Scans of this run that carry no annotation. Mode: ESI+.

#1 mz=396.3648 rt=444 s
#Mass | relative abundance
134.1054 | 0.767
158.1134 | 0.660
159.0843 | 0.651
159.1234 | 0.651
187.1530 | 0.583
247.2316 | 0.651
270.0789 | 0.660
323.1645 | 0.719
377.2999 | 1.000
379.3204 | 0.903

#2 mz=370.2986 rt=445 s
#Mass | relative abundance
113.0542 | 1.000
129.0530 | 0.882
191.1719 | 0.823
221.1897 | 0.808
263.2430 | 0.838
352.2564 | 0.647
353.2185 | 0.735
360.1685 | 0.955
368.2714 | 0.794
368.3391 | 0.912

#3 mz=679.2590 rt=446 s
#Mass | relative abundance
334.0803 | 0.062
337.1039 | 0.460
338.1056 | 0.119
365.1354 | 1.000
366.1125 | 0.117
366.1397 | 0.153
367.1300 | 0.085
676.4172 | 0.060
677.3625 | 0.073
677.4490 | 0.111

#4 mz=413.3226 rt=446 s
#Mass | relative abundance
104.0666 | 0.303
105.0738 | 0.147
109.1014 | 0.216
177.1618 | 0.169
272.1397 | 0.136
299.2354 | 0.171
329.3045 | 0.193
393.3529 | 0.206
396.3440 | 0.253
413.3188 | 1.000

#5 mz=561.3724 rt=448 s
#Mass | relative abundance
207.1371 | 0.802
249.1125 | 0.235
249.1466 | 0.919
251.1149 | 0.203
267.1583 | 1.000
335.2143 | 0.468
559.3403 | 0.253
559.3704 | 0.276
559.4078 | 0.302
561.3730 | 0.984

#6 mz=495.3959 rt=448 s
#Mass | relative abundance
95.0862 | 0.641
183.1740 | 0.733
189.1115 | 1.000
213.1324 | 0.369
243.1581 | 0.383
277.2043 | 0.687
295.2198 | 0.885
397.4838 | 0.364
478.3849 | 0.396
493.3267 | 0.567

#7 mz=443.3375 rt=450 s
#Mass | relative abundance
95.0900 | 0.670
131.0881 | 0.420
183.1249 | 0.653
205.1630 | 0.460
205.1988 | 0.426
299.2664 | 0.614
423.3758 | 0.540
427.3434 | 0.812
441.3344 | 1.000
441.3796 | 1.000

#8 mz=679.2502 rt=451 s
#Mass | relative abundance
177.0572 | 0.085
337.1051 | 0.813
338.0996 | 0.152
365.0582 | 0.084
365.1323 | 1.000
366.1426 | 0.161
507.3659 | 0.078
676.4868 | 0.098
677.4153 | 0.067
677.4762 | 0.089

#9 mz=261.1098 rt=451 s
#Mass | relative abundance
245.2154 | 0.105
259.2450 | 0.022
261.1065 | 1.000

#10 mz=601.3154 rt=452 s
#Mass | relative abundance
207.0954 | 0.424
315.0952 | 0.631
351.1796 | 0.384
365.1309 | 0.859
365.1439 | 1.000
415.3302 | 0.374
527.2434 | 0.454
598.4228 | 0.434
599.3483 | 0.465
599.4185 | 0.636

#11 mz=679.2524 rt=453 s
#Mass | relative abundance
336.9820 | 0.069
337.0518 | 0.069
337.1057 | 0.697
338.0860 | 0.146
338.1160 | 0.166
365.1357 | 1.000
366.1431 | 0.172
676.4797 | 0.156
677.4227 | 0.127
677.4805 | 0.187

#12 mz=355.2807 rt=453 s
#Mass | relative abundance
83.0848 | 0.082
85.0473 | 0.086
113.0018 | 0.082
125.0923 | 0.098
149.1357 | 0.112
307.2879 | 0.090
331.3051 | 0.105
339.2344 | 0.100
353.3798 | 0.093
355.2780 | 1.000

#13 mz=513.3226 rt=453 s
#Mass | relative abundance
133.1054 | 0.053
160.0737 | 0.048
178.1297 | 0.054
211.1353 | 0.056
247.2451 | 0.051
281.2484 | 0.055
359.2192 | 0.046
497.4014 | 0.051
511.3320 | 0.100
513.3170 | 1.000

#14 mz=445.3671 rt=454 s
#Mass | relative abundance
109.1009 | 0.201
191.1080 | 0.302
393.3510 | 0.487
411.3578 | 0.251
427.3532 | 1.000
428.3625 | 0.338
429.3146 | 0.190
429.3758 | 0.735
430.3780 | 0.203
443.3326 | 0.571

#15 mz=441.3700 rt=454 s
#Mass | relative abundance
151.0738 | 0.505
191.1835 | 0.500
201.1546 | 0.515
205.1518 | 0.635
235.1689 | 0.875
405.3481 | 0.850
406.3627 | 0.560
423.3259 | 0.805
423.3658 | 1.000
424.3491 | 0.775

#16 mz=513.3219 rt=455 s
#Mass | relative abundance
95.0480 | 0.373
105.0662 | 0.342
134.0136 | 0.358
155.0783 | 0.373
221.1461 | 0.327
265.2509 | 0.332
449.3480 | 0.290
477.3529 | 0.321
510.3477 | 0.332
511.3675 | 1.000

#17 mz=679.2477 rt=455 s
#Mass | relative abundance
337.0094 | 0.109
337.1042 | 0.817
338.1140 | 0.162
365.0245 | 0.067
365.1293 | 1.000
366.1355 | 0.184
368.2401 | 0.110
383.2482 | 0.082
677.4174 | 0.072
677.4770 | 0.101

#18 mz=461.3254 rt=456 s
#Mass | relative abundance
85.1016 | 0.351
181.0852 | 0.458
259.1587 | 0.372
415.3228 | 0.631
441.3667 | 0.582
443.3142 | 0.635
444.2902 | 0.362
444.3807 | 0.390
459.3601 | 0.724
461.3198 | 1.000

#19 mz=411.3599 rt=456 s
#Mass | relative abundance
149.0618 | 0.454
177.1626 | 0.347
201.1602 | 0.264
247.1673 | 0.350
391.3461 | 0.362
393.3503 | 0.460
409.2745 | 0.312
409.3021 | 0.588
409.3432 | 0.294
411.3632 | 1.000

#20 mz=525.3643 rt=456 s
#Mass | relative abundance
170.1177 | 0.510
211.1301 | 0.306
243.1227 | 0.293
295.2305 | 0.290
483.3061 | 0.768
485.3579 | 0.446
486.3662 | 0.739
522.3586 | 0.303
523.3560 | 1.000
523.4238 | 0.401

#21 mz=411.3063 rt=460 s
#Mass | relative abundance
84.0346 | 0.020
137.1000 | 0.024
197.1235 | 0.035
231.1863 | 0.027
251.2355 | 0.022
392.2417 | 0.028
393.3349 | 0.111
409.2615 | 0.030
409.3192 | 0.021
411.3052 | 1.000

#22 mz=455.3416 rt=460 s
#Mass | relative abundance
107.0855 | 0.274
219.1291 | 0.271
229.1305 | 0.227
269.2307 | 0.525
279.2370 | 0.242
435.3170 | 0.345
437.3452 | 0.894
438.3405 | 0.419
453.2680 | 0.277
453.3378 | 1.000

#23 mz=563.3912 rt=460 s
#Mass | relative abundance
207.0971 | 0.219
207.1337 | 0.878
249.1489 | 0.162
251.1238 | 0.305
266.1475 | 0.165
267.1555 | 0.462
298.1364 | 0.330
561.1304 | 0.168
561.3997 | 0.276
563.3944 | 1.000

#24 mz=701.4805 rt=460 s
#Mass | relative abundance
111.1202 | 0.103
127.0945 | 0.126
167.1074 | 0.118
184.0745 | 0.471
339.0789 | 0.095
359.2598 | 0.096
522.3836 | 0.098
530.3539 | 0.106
699.4462 | 0.327
701.4771 | 1.000

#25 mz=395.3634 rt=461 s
#Mass | relative abundance
105.0691 | 0.261
159.1131 | 0.209
172.1271 | 0.197
173.0874 | 0.194
199.1138 | 0.192
241.1908 | 0.209
313.2922 | 0.204
378.3449 | 0.174
393.2823 | 0.326
395.3625 | 1.000

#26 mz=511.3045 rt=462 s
#Mass | relative abundance
185.0956 | 0.046
199.1482 | 0.045
295.2190 | 0.057
313.1346 | 0.049
321.2339 | 0.060
449.3445 | 0.050
453.3185 | 0.078
471.3398 | 0.055
509.3632 | 0.126
511.3056 | 1.000

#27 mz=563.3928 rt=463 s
#Mass | relative abundance
165.0851 | 0.235
207.1054 | 0.287
207.1332 | 1.000
251.1275 | 0.327
265.2245 | 0.235
265.2533 | 0.479
267.1594 | 0.442
283.2605 | 0.671
298.1356 | 0.414
563.3922 | 0.827

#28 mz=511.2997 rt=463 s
#Mass | relative abundance
215.1632 | 0.040
299.2378 | 0.045
315.2891 | 0.040
327.1751 | 0.039
449.3378 | 0.053
491.3752 | 0.037
508.4048 | 0.042
509.3422 | 0.112
509.4266 | 0.036
511.3027 | 1.000

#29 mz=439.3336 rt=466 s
#Mass | relative abundance
169.1146 | 0.145
172.1278 | 0.134
184.0716 | 0.098
217.1924 | 0.145
284.2869 | 0.103
345.2681 | 0.098
421.3623 | 0.156
423.3457 | 0.106
437.2645 | 0.214
437.3252 | 1.000

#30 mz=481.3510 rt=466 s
#Mass | relative abundance
123.1121 | 0.045
168.1436 | 0.043
191.1046 | 0.046
228.1375 | 0.045
256.1361 | 0.049
293.1907 | 0.044
353.1790 | 0.045
465.3700 | 0.049
479.3639 | 0.070
481.3476 | 1.000

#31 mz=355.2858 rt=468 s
#Mass | relative abundance
85.1049 | 0.549
101.0433 | 0.579
121.1014 | 0.608
175.0621 | 0.677
199.1628 | 0.667
285.2826 | 0.736
319.3006 | 0.922
331.2479 | 0.559
331.2892 | 1.000
332.3109 | 0.569

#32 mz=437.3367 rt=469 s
#Mass | relative abundance
217.1934 | 0.642
255.1830 | 0.526
311.2735 | 0.956
368.2740 | 0.474
368.2908 | 0.548
416.3510 | 0.526
417.3288 | 0.825
419.3616 | 0.803
435.2808 | 1.000
435.3273 | 0.598

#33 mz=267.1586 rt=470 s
#Mass | relative abundance
97.0514 | 0.983
107.0843 | 0.621
116.0753 | 0.690
149.1034 | 0.724
160.1174 | 1.000
167.0952 | 0.672
199.1761 | 0.810
249.1419 | 0.828
253.0283 | 0.586
265.2530 | 0.672

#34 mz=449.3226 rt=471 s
#Mass | relative abundance
167.0643 | 0.093
303.2285 | 0.413
304.2272 | 0.094
430.3224 | 0.047
431.3578 | 0.064
432.3603 | 0.046
433.3263 | 0.064
447.3460 | 0.214
447.4015 | 0.048
449.3233 | 1.000

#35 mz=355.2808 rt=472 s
#Mass | relative abundance
109.0997 | 0.592
111.1144 | 0.710
195.1345 | 0.398
253.2460 | 0.452
309.3137 | 0.495
314.2265 | 0.527
331.2697 | 0.581
331.3070 | 0.720
335.2990 | 1.000
349.3057 | 0.710

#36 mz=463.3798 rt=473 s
#Mass | relative abundance
165.1388 | 0.593
175.1488 | 0.557
177.0832 | 0.797
193.0838 | 0.599
233.1595 | 0.545
415.3374 | 0.551
427.3590 | 0.820
444.3628 | 0.563
445.3663 | 1.000
446.3748 | 0.694

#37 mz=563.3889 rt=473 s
#Mass | relative abundance
207.1310 | 1.000
251.1234 | 0.484
298.1444 | 0.384
395.2476 | 0.166
411.3661 | 0.164
523.3447 | 0.142
560.4352 | 0.173
561.3596 | 0.206
561.4131 | 0.244
563.3904 | 0.603

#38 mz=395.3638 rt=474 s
#Mass | relative abundance
121.0934 | 0.097
149.1310 | 0.121
159.1149 | 0.148
201.1637 | 0.195
203.1757 | 0.124
215.1837 | 0.097
217.1972 | 0.178
243.1863 | 0.094
328.3645 | 0.110
395.3618 | 1.000

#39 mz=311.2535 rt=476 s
#Mass | relative abundance
135.1157 | 0.464
141.1106 | 0.600
163.0359 | 0.480
193.1584 | 0.656
199.1371 | 0.576
253.1828 | 0.472
253.2570 | 0.656
271.2627 | 1.000
293.2116 | 0.816
295.2251 | 0.744

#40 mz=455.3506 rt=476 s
#Mass | relative abundance
109.1035 | 0.522
171.1181 | 0.681
185.0790 | 0.565
191.1169 | 0.631
191.1820 | 1.000
219.1750 | 0.515
228.1402 | 0.478
299.2415 | 0.855
439.3681 | 0.486
453.3368 | 0.580

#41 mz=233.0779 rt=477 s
#Mass | relative abundance
174.9893 | 0.185
233.0754 | 1.000

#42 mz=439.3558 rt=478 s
#Mass | relative abundance
166.1158 | 0.326
219.1638 | 0.326
235.1846 | 0.320
255.1296 | 0.436
271.2124 | 0.353
405.3578 | 0.348
421.3046 | 0.392
421.3528 | 1.000
437.2797 | 0.414
437.3250 | 0.779

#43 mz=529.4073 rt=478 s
#Mass | relative abundance
121.0965 | 0.034
217.1674 | 0.046
225.1137 | 0.039
227.1079 | 0.031
239.1225 | 0.035
249.1828 | 0.034
321.2479 | 0.053
509.4107 | 0.049
527.3844 | 0.053
529.4083 | 1.000

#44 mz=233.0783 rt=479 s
#Mass | relative abundance
233.0848 | 1.000
233.1162 | 0.112

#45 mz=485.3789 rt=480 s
#Mass | relative abundance
95.0876 | 0.022
163.1130 | 0.040
249.1622 | 0.029
378.2097 | 0.021
383.3199 | 0.022
429.3336 | 0.022
454.4554 | 0.025
464.3408 | 0.025
483.3575 | 0.055
485.3765 | 1.000

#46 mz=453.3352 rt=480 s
#Mass | relative abundance
95.0843 | 0.717
107.0813 | 0.637
111.0429 | 0.655
121.1004 | 0.770
137.1337 | 0.558
191.1197 | 1.000
279.2277 | 0.770
419.3968 | 0.735
435.3106 | 0.797
451.3661 | 0.682

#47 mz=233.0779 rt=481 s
#Mass | relative abundance
174.0994 | 0.112
233.0796 | 1.000

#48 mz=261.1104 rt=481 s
#Mass | relative abundance
164.1409 | 0.135
261.1065 | 1.000

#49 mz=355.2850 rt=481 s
#Mass | relative abundance
95.0904 | 0.327
139.1451 | 0.333
157.1105 | 0.451
195.1170 | 0.281
203.1709 | 0.294
207.2035 | 0.477
301.1087 | 0.392
301.1341 | 0.340
331.3017 | 1.000
332.3084 | 0.843

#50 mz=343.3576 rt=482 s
#Mass | relative abundance
85.1017 | 0.086
105.0334 | 0.138
125.1285 | 0.047
163.0775 | 1.000
164.0867 | 0.055
253.2966 | 0.085
260.1692 | 0.044
265.2450 | 0.058
266.1855 | 0.031
283.1808 | 0.042

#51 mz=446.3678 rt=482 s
#Mass | relative abundance
119.0897 | 0.415
163.0809 | 0.351
297.2329 | 0.468
341.2807 | 0.452
410.3491 | 0.335
426.3339 | 0.383
427.3403 | 0.431
443.3187 | 0.355
444.3400 | 0.443
446.3617 | 1.000

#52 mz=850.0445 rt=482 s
#Mass | relative abundance
175.9345 | 0.153
216.9467 | 0.275
247.2161 | 0.156
291.0888 | 0.190
397.3320 | 0.219
543.9708 | 0.156
605.3901 | 0.158
807.9932 | 1.000
809.0172 | 0.175
810.0208 | 0.165

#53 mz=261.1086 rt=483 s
#Mass | relative abundance
178.0621 | 1.000

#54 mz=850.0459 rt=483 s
#Mass | relative abundance
303.2156 | 0.178
317.2468 | 0.176
319.9340 | 0.238
335.2120 | 0.208
451.3340 | 0.206
675.9450 | 0.178
807.9331 | 0.616
807.9906 | 1.000
847.6024 | 0.201
850.0398 | 0.718

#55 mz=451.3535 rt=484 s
#Mass | relative abundance
175.1125 | 0.476
177.1602 | 0.558
187.1470 | 0.990
201.1627 | 1.000
202.1519 | 0.461
241.1990 | 0.408
261.1665 | 0.442
391.2973 | 0.544
391.3411 | 0.806
449.3394 | 0.728

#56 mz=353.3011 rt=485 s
#Mass | relative abundance
111.1147 | 0.227
135.1158 | 0.227
226.2516 | 0.258
301.2821 | 0.227
331.2979 | 1.000
333.1905 | 0.262
336.3528 | 0.236
351.1182 | 0.314
351.2134 | 0.354
353.3004 | 0.659

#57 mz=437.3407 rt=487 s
#Mass | relative abundance
159.1131 | 0.053
178.8430 | 0.060
184.1309 | 0.066
187.1449 | 0.064
202.1673 | 0.060
303.2092 | 0.053
309.1781 | 0.067
407.2924 | 0.051
435.3746 | 0.052
437.3367 | 1.000

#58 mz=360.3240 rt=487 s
#Mass | relative abundance
103.0560 | 0.139
105.0365 | 0.151
105.0678 | 0.162
122.0967 | 0.321
299.1605 | 0.088
299.7032 | 0.167
325.2215 | 0.124
335.1800 | 0.058
358.2499 | 0.096
360.3190 | 1.000

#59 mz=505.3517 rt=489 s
#Mass | relative abundance
121.1017 | 0.548
149.0863 | 0.583
180.1080 | 0.583
189.1693 | 0.496
273.2678 | 0.617
463.3485 | 0.939
464.3444 | 0.574
481.3315 | 0.539
482.3324 | 0.661
503.3306 | 1.000

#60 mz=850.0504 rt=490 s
#Mass | relative abundance
121.0941 | 0.221
170.1187 | 0.206
207.1350 | 0.198
401.3372 | 0.279
405.3422 | 0.223
507.2921 | 0.252
807.8967 | 0.353
807.9872 | 1.000
847.5686 | 0.363
850.0486 | 0.811

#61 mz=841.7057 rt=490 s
#Mass | relative abundance
130.0566 | 0.257
401.3376 | 0.798
402.3445 | 0.272
441.3439 | 0.661
441.3752 | 1.000
442.3874 | 0.239
478.2888 | 0.370
529.3895 | 0.245
839.5301 | 0.355
839.6090 | 0.587

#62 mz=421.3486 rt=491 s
#Mass | relative abundance
177.1544 | 0.442
185.0166 | 0.171
229.1980 | 0.171
243.2123 | 0.191
317.2946 | 0.173
351.2681 | 0.173
401.2886 | 0.176
405.3561 | 0.182
419.2544 | 0.216
421.3544 | 1.000

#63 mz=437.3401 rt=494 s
#Mass | relative abundance
123.1134 | 0.118
158.0753 | 0.118
159.1052 | 0.128
191.1844 | 0.119
217.1226 | 0.119
259.1863 | 0.125
417.3552 | 0.126
419.3233 | 0.137
435.3565 | 0.225
437.3387 | 1.000

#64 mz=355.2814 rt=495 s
#Mass | relative abundance
131.0963 | 0.582
137.1358 | 0.553
168.1488 | 0.485
233.1598 | 0.709
247.2105 | 0.689
301.1863 | 0.612
313.2936 | 0.505
330.0060 | 0.573
331.3042 | 1.000
353.2320 | 0.524

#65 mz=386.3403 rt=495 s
#Mass | relative abundance
97.0538 | 0.062
105.0481 | 0.058
105.0729 | 0.123
111.0865 | 0.064
122.0833 | 0.069
127.0838 | 0.085
129.0917 | 0.119
190.1146 | 0.066
201.1300 | 0.074
386.3367 | 1.000

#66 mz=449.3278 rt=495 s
#Mass | relative abundance
147.1232 | 0.265
183.1179 | 0.281
188.1640 | 0.286
200.1580 | 0.206
249.1798 | 0.231
313.2492 | 0.265
401.1572 | 0.227
434.3591 | 0.244
447.2927 | 0.386
447.3305 | 1.000

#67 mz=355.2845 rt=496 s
#Mass | relative abundance
97.1040 | 0.332
98.0911 | 0.175
109.1024 | 0.194
131.0976 | 0.163
214.1578 | 0.163
253.2124 | 0.169
331.3179 | 0.200
333.2976 | 0.155
339.3082 | 0.208
355.2893 | 1.000

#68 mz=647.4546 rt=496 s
#Mass | relative abundance
195.0671 | 0.250
249.1459 | 0.309
291.1917 | 1.000
317.1752 | 0.233
333.2007 | 0.285
335.1805 | 0.229
337.0992 | 0.488
351.2128 | 0.479
645.4486 | 0.289
647.4509 | 0.979

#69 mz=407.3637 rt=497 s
#Mass | relative abundance
95.0857 | 0.246
119.0878 | 0.242
123.1272 | 0.279
149.1409 | 0.389
187.1626 | 0.262
225.1302 | 0.254
257.2354 | 0.238
272.2423 | 0.299
391.3641 | 0.287
407.3641 | 1.000

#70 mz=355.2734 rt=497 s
#Mass | relative abundance
142.1004 | 0.708
237.1294 | 0.387
272.2397 | 0.368
300.1889 | 0.623
331.3052 | 0.981
332.3000 | 0.377
338.3136 | 0.359
353.2456 | 0.387
353.3322 | 1.000
353.3706 | 0.415

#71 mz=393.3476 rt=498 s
#Mass | relative abundance
83.0834 | 0.656
84.0891 | 0.255
105.0710 | 0.248
139.1455 | 0.450
157.1003 | 0.401
187.1514 | 0.255
253.1966 | 0.646
375.2950 | 0.238
391.2838 | 0.262
393.3487 | 1.000

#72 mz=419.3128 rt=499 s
#Mass | relative abundance
99.0470 | 0.538
161.1309 | 1.000
163.0708 | 0.604
164.1163 | 0.846
165.1166 | 0.659
261.1732 | 0.714
269.1654 | 0.527
383.2697 | 0.791
383.3309 | 0.560
399.3239 | 0.659

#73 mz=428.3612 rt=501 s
#Mass | relative abundance
109.0596 | 0.670
109.0985 | 0.746
157.0929 | 0.485
207.1722 | 0.803
219.1801 | 0.462
393.2955 | 0.480
393.3651 | 0.520
394.3448 | 0.590
411.3557 | 1.000
428.3553 | 0.746

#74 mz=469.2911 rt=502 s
#Mass | relative abundance
83.0484 | 0.073
97.0925 | 0.058
121.0985 | 0.074
195.1154 | 0.055
200.0850 | 0.065
227.1248 | 0.060
277.2135 | 0.058
327.1573 | 0.063
328.2962 | 0.057
469.2932 | 1.000

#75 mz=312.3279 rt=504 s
#Mass | relative abundance
107.0911 | 0.110
115.0817 | 0.105
121.1070 | 0.108
125.1322 | 0.160
149.0270 | 0.138
175.1491 | 0.127
193.1578 | 0.177
277.1509 | 0.127
293.1804 | 0.144
312.3273 | 1.000

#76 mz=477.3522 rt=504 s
#Mass | relative abundance
157.1432 | 0.096
279.1953 | 0.083
279.2218 | 0.079
307.2658 | 0.076
335.2661 | 0.082
413.2540 | 0.079
426.3607 | 0.079
475.3001 | 0.095
475.3586 | 0.115
477.3465 | 1.000

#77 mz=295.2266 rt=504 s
#Mass | relative abundance
109.0988 | 0.251
111.1149 | 0.286
133.1043 | 0.390
173.0874 | 0.290
260.2097 | 0.329
277.1817 | 0.381
277.2189 | 1.000
278.2198 | 0.342
279.2148 | 0.615
295.2224 | 0.883

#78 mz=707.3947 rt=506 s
#Mass | relative abundance
204.1667 | 0.163
233.0710 | 0.155
233.1746 | 0.145
337.1050 | 0.492
338.2387 | 0.133
349.1991 | 0.186
365.1338 | 0.804
705.4750 | 0.141
705.5172 | 0.292
707.3928 | 1.000

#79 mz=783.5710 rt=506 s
#Mass | relative abundance
141.0962 | 0.496
232.9880 | 0.481
286.1180 | 0.496
335.2076 | 0.580
337.0885 | 0.672
393.3014 | 0.969
413.2676 | 0.512
453.2575 | 0.519
781.5073 | 0.641
781.5712 | 1.000

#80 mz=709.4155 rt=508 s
#Mass | relative abundance
186.1131 | 0.188
231.2157 | 0.172
270.1641 | 0.249
310.2317 | 0.146
365.1407 | 0.318
366.1441 | 0.151
522.4484 | 0.149
707.3315 | 0.360
707.4006 | 1.000
707.5020 | 0.490

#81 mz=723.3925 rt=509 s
#Mass | relative abundance
344.2518 | 0.080
411.3021 | 0.080
413.2627 | 0.092
499.1507 | 0.107
611.2770 | 0.084
611.2987 | 0.084
667.3265 | 0.130
719.5303 | 0.091
721.4088 | 0.129
723.3942 | 1.000

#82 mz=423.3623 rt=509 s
#Mass | relative abundance
107.0886 | 1.000
175.1516 | 0.525
180.9884 | 0.481
197.1147 | 0.448
327.2248 | 0.486
327.2731 | 0.989
405.3565 | 0.820
407.3267 | 0.623
421.3128 | 0.661
421.3645 | 0.497

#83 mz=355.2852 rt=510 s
#Mass | relative abundance
137.1318 | 0.232
213.1885 | 0.177
251.9579 | 0.050
252.0508 | 0.146
337.2226 | 0.150
338.3594 | 0.186
353.2766 | 0.400
353.3459 | 0.064
355.2809 | 1.000

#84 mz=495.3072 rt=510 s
#Mass | relative abundance
95.0878 | 0.083
195.0974 | 0.106
211.0953 | 0.094
300.0573 | 0.088
353.2843 | 0.096
477.3667 | 0.080
493.0409 | 0.084
493.3551 | 0.162
493.4099 | 0.115
495.3073 | 1.000

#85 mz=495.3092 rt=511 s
#Mass | relative abundance
100.0742 | 0.207
121.1033 | 0.178
165.1189 | 0.210
221.1440 | 0.277
297.2672 | 0.207
337.1662 | 0.195
493.1982 | 0.172
493.2950 | 0.204
493.3795 | 0.344
495.3104 | 1.000

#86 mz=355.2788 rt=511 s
#Mass | relative abundance
111.1194 | 0.159
125.1137 | 0.166
153.1485 | 0.101
231.1951 | 0.080
237.2205 | 0.148
273.1039 | 0.096
279.2165 | 0.068
337.2755 | 0.068
353.3624 | 0.066
355.2783 | 1.000

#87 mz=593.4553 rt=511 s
#Mass | relative abundance
279.2321 | 0.773
280.2263 | 0.326
293.2216 | 0.313
295.2260 | 0.614
297.2424 | 1.000
406.3553 | 0.266
577.4816 | 0.413
590.4321 | 0.535
591.4438 | 0.606
591.4758 | 0.616

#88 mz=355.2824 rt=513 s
#Mass | relative abundance
111.1170 | 0.112
136.1037 | 0.137
167.0988 | 0.080
225.1835 | 0.128
247.2163 | 0.112
293.2118 | 0.080
335.2986 | 0.091
336.2883 | 0.150
339.1868 | 0.118
355.2777 | 1.000

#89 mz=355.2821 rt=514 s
#Mass | relative abundance
125.0601 | 0.103
166.1300 | 0.088
187.1256 | 0.089
215.1575 | 0.066
298.7743 | 0.071
353.2798 | 0.069
353.3015 | 0.066
355.2785 | 1.000

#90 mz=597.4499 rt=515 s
#Mass | relative abundance
99.0765 | 0.040
161.1128 | 0.040
191.1802 | 0.046
243.2141 | 0.061
279.2280 | 0.043
423.3582 | 1.000
424.3262 | 0.126
424.3661 | 0.326
425.3711 | 0.066
595.4321 | 0.049

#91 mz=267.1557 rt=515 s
#Mass | relative abundance
249.1374 | 1.000

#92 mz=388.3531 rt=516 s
#Mass | relative abundance
93.0744 | 0.095
105.0736 | 0.199
122.0984 | 0.202
125.0797 | 0.054
223.0666 | 0.092
362.6501 | 0.072
386.2438 | 0.066
386.2897 | 0.052
386.3890 | 0.099
388.3483 | 1.000

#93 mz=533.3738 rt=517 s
#Mass | relative abundance
125.0893 | 0.077
133.1064 | 0.098
249.1386 | 0.107
365.2094 | 0.099
411.3842 | 0.098
517.4411 | 0.077
531.3152 | 0.131
531.3597 | 0.176
531.4046 | 0.202
533.3780 | 1.000

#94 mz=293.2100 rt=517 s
#Mass | relative abundance
163.1046 | 0.737
185.1081 | 1.000
187.1110 | 0.566
223.0501 | 0.566
223.1136 | 0.934
223.1367 | 0.579
233.1279 | 0.618
275.2029 | 0.658
277.2222 | 0.776
291.1920 | 0.632

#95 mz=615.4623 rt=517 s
#Mass | relative abundance
99.0818 | 0.092
225.1842 | 0.099
299.2565 | 0.090
321.2499 | 0.089
335.2121 | 0.085
337.2343 | 0.124
612.4731 | 0.076
613.3484 | 0.122
613.4589 | 0.287
615.4547 | 1.000

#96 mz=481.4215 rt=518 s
#Mass | relative abundance
95.0881 | 0.940
111.1151 | 0.470
163.1378 | 0.478
183.1772 | 0.552
199.1577 | 0.463
463.4161 | 1.000
464.3971 | 0.567
479.3460 | 0.478
479.3854 | 0.515
479.4305 | 0.589

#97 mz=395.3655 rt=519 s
#Mass | relative abundance
97.0926 | 0.162
111.1196 | 0.181
139.1028 | 0.159
145.0985 | 0.286
173.1293 | 0.264
181.1558 | 0.184
241.1863 | 0.176
261.2554 | 0.168
393.3504 | 0.187
395.3610 | 1.000

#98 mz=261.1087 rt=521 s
#Mass | relative abundance
260.0814 | 0.051
260.1165 | 0.110
260.1426 | 0.054
261.1029 | 1.000
261.2294 | 0.052

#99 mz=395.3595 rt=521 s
#Mass | relative abundance
95.0920 | 0.908
113.1398 | 0.690
117.0387 | 0.793
159.1099 | 1.000
161.1221 | 0.851
173.1477 | 0.862
177.1644 | 0.966
241.2051 | 0.701
255.2187 | 0.943
330.3185 | 0.678

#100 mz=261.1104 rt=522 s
#Mass | relative abundance
207.1777 | 0.050
261.1112 | 1.000

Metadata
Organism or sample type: Homo sapiens
Mass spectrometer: maXis
Treatment: decomposition of donor body outdoors
Material: skin swab
Clinical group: deceased
Method: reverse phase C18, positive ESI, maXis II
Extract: 80% methanol
Title: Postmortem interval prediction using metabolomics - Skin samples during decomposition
